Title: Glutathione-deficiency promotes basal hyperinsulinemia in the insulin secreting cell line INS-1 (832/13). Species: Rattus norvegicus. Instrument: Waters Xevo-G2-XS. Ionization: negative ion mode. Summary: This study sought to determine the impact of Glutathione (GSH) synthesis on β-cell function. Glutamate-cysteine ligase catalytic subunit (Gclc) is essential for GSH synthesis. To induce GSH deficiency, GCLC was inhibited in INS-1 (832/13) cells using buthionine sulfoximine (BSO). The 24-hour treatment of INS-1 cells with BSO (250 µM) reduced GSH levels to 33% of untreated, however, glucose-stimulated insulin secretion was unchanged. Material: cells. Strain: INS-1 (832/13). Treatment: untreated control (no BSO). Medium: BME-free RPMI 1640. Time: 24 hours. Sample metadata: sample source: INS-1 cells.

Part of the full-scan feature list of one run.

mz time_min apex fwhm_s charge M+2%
646.168 7.45 9.5e3 3 1 -
406.181 7.45 5.9e3 3 - -
96.968 7.45 5.6e4 7 - -
228.063 7.45 4.5e4 4 1 -
628.155 7.45 3.4e4 3 - -
122.983 7.45 2.6e4 4 - -
276.072 7.45 1.9e4 3 - -
168.278 7.45 1.8e4 2 - -
1012.303 7.45 1.7e4 3 1 8
290.089 7.45 1.2e4 4 - -
306.076 7.45 1.1e4 4 - -
133.012 7.45 1.1e4 8 - -
811.221 7.45 1.0e4 3 1 -
445.089 7.45 8.1e3 3 - -
376.099 7.45 7.7e3 4 - -
190.034 7.45 7.1e3 7 - -
994.292 7.45 6.4e3 3 1 -
217.082 7.45 5.9e3 3 - -
308.097 7.46 7.0e4 4 1 3
182.058 7.46 4.8e4 5 1 2
174.040 7.46 3.9e4 5 - -
186.039 7.46 1.0e4 6 - -
293.134 7.46 8.6e3 3 - -
314.139 7.46 7.6e3 2 - -
132.029 7.46 2.8e4 4 - -
237.090 7.46 2.6e4 7 1 -
561.106 7.46 2.3e4 3 1 -
248.970 7.46 9.6e3 4 - -
362.050 7.46 7.0e3 3 - -
115.002 7.46 5.6e3 8 - -
259.024 7.47 2.0e4 2 - -
288.091 7.47 1.9e4 2 - -
565.135 7.47 1.0e4 3 - -
274.072 7.47 8.9e3 3 - -
300.124 7.47 5.6e3 3 - -
316.084 7.47 4.6e4 5 1 7
867.889 7.47 8.7e3 3 2 -
301.073 7.47 8.4e3 7 - -
292.066 7.47 5.5e3 8 - -
438.136 7.48 7.5e3 3 1 -
